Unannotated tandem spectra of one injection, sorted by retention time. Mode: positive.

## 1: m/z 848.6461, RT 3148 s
strong (>30%): 184.006 707.627
medium (5-30%): 663.643 788.603 789.554
weak (<5%): 185.024 575.548 577.526 665.638 747.568 830.580 831.692

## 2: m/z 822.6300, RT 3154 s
strong (>30%): 184.003 681.613
medium (5-30%): 763.570
weak (<5%): 184.973 554.465 637.571 762.589 822.641

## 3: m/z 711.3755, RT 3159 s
strong (>30%): 337.285 694.364
medium (5-30%): 319.308 339.977 655.595 693.733
weak (<5%): 565.548 587.503 692.781

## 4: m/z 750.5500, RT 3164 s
strong (>30%): 364.225 387.262 390.238 392.265 732.540
medium (5-30%): 184.002 359.218 361.231 365.199 609.537 707.519
weak (<5%): 184.982 266.217 366.320 386.275 391.174 626.449

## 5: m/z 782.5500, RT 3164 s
strong (>30%): 184.015 392.292 393.282 394.312 641.620 723.528
medium (5-30%): 389.288 390.298 391.307 599.525 627.564 724.527 764.645

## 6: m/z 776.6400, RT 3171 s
strong (>30%): 183.997 385.239 392.272
medium (5-30%): 184.985 185.996 390.255 591.545 733.544 758.564
weak (<5%): 387.226 392.874 577.559 635.553

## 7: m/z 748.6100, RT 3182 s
strong (>30%): 184.019
medium (5-30%): 185.006 364.252 385.254 607.583 730.561
weak (<5%): 186.009 605.664 606.614

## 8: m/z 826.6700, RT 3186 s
strong (>30%): 184.002 627.566 808.676
medium (5-30%): 184.992 641.554 646.642 685.661 767.592 783.649 784.649
weak (<5%): 186.036 628.514 664.735 766.941 768.594 809.659

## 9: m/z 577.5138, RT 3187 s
strong (>30%): 265.189 577.522
medium (5-30%): 239.176 247.172 313.229 321.224 503.467
weak (<5%): 123.117 135.023 137.090 149.134 151.124 165.097 221.171 237.129 521.443 559.466 569.085

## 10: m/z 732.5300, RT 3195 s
strong (>30%): 184.024 392.271 393.291 394.295
medium (5-30%): 339.264 340.270 341.300 365.254 591.595 714.581
weak (<5%): 184.894 364.250 366.262 368.304

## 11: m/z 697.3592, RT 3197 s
strong (>30%): 323.287 641.492 680.176
medium (5-30%): 305.291 340.078 585.520
weak (<5%): 529.363 573.486 678.663

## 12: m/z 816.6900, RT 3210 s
strong (>30%): 184.001
medium (5-30%): 184.996 186.024 631.592 757.541 798.704
weak (<5%): 797.733 799.668

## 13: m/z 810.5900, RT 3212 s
strong (>30%): 184.025 669.641 751.579
medium (5-30%): 625.543 627.578 628.648 629.648 630.669 647.733 648.658 750.588 752.586
weak (<5%): 184.901 537.556 632.685 641.675 792.575 793.623

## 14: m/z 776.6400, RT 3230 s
strong (>30%): 184.023
medium (5-30%): 185.035 186.023 385.248 392.295 652.627 758.587
weak (<5%): 390.276 591.648

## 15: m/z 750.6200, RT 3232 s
strong (>30%): 184.033 364.257
medium (5-30%): 185.025 186.001 361.270 387.290 390.283 392.292 732.586
weak (<5%): 359.311 365.307 609.541 707.595

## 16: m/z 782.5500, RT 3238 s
strong (>30%): 602.622 620.621 723.552
medium (5-30%): 184.031 390.281 420.357 421.350 422.352 446.377 590.625 599.553 604.642 641.626 764.628
weak (<5%): 264.241 362.264 393.325 603.263

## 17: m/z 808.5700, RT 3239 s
strong (>30%): 184.034 420.318 421.318 422.331 628.641 646.646 667.630 749.547
medium (5-30%): 387.290 388.285 389.273 446.349 447.349 448.420 616.645 625.584 630.652 790.651

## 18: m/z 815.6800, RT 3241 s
strong (>30%): 184.024
medium (5-30%): 185.012 185.995 630.604 797.697

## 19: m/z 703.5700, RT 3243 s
strong (>30%): 184.002 364.242 365.223
medium (5-30%): 339.237 340.258 685.560
weak (<5%): 184.860 393.360 647.544

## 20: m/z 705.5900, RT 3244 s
strong (>30%): 184.016
medium (5-30%): 184.928 392.269 393.298 687.583
weak (<5%): 313.241 314.235 364.305 365.253 564.570 649.555

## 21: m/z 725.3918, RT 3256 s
strong (>30%): 351.329 708.384
medium (5-30%): 333.326 339.974 361.255 362.255 364.235 365.246 666.516 707.702
weak (<5%): 681.518 682.523 706.703

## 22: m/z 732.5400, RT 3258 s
strong (>30%): 184.029 591.573
medium (5-30%): 392.281 393.307 394.291 714.559
weak (<5%): 339.250 340.257 341.265

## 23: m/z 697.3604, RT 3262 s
strong (>30%): 323.273 339.964 641.458 679.757 680.388
medium (5-30%): 305.279 529.416 573.544 678.928
weak (<5%): 311.340 473.289 551.375 557.419 585.512 599.560 623.497 642.367

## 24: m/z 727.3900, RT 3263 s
strong (>30%): 351.312 352.323 353.346 710.386
medium (5-30%): 333.324 334.340 335.318 340.047 341.000 341.969 364.310 365.314 668.514 709.748
weak (<5%): 366.332 586.547 667.597 708.907

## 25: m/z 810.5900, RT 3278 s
strong (>30%): 183.996 750.596 751.562
medium (5-30%): 625.533 627.554 629.614 630.635 648.645 669.626 752.536 792.704
weak (<5%): 626.557 628.683 647.645 793.670

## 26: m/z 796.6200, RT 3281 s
strong (>30%): 183.991 655.577 737.567
medium (5-30%): 738.536 753.543
weak (<5%): 184.917 459.205 591.578 613.562 736.702 779.501

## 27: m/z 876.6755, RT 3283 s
strong (>30%): 184.028 735.691
medium (5-30%): 577.557 603.667 691.666
weak (<5%): 592.621 745.615 858.937 859.840

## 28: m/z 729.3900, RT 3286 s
strong (>30%): 390.242 391.256 392.276 393.280 711.656 712.424
medium (5-30%): 184.031 335.382 337.229 338.255 339.240 340.324 351.337 352.309 353.357 365.290 669.471 670.501

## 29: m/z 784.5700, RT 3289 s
strong (>30%): 184.000 725.541
medium (5-30%): 393.265 601.540 643.593 724.497 766.646
weak (<5%): 184.910 392.269 394.256 599.616 604.658 622.617

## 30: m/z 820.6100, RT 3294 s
strong (>30%): 184.001 460.339
medium (5-30%): 185.021 361.232 549.459 635.609 679.571 761.594 802.670
weak (<5%): 186.000 434.310 463.160 508.444 552.451 637.615 760.728 762.563 803.680

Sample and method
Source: Homo sapiens
MS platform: LTQ Orbitrap Velos
Preparation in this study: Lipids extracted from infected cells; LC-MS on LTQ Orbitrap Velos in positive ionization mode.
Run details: dose: MOI 5; treatment: mock infection; time: 36 h post-infection; material: cells; method: lipidomics, positive ionization, LTQ Orbitrap Velos; strain: 2B4
Dataset: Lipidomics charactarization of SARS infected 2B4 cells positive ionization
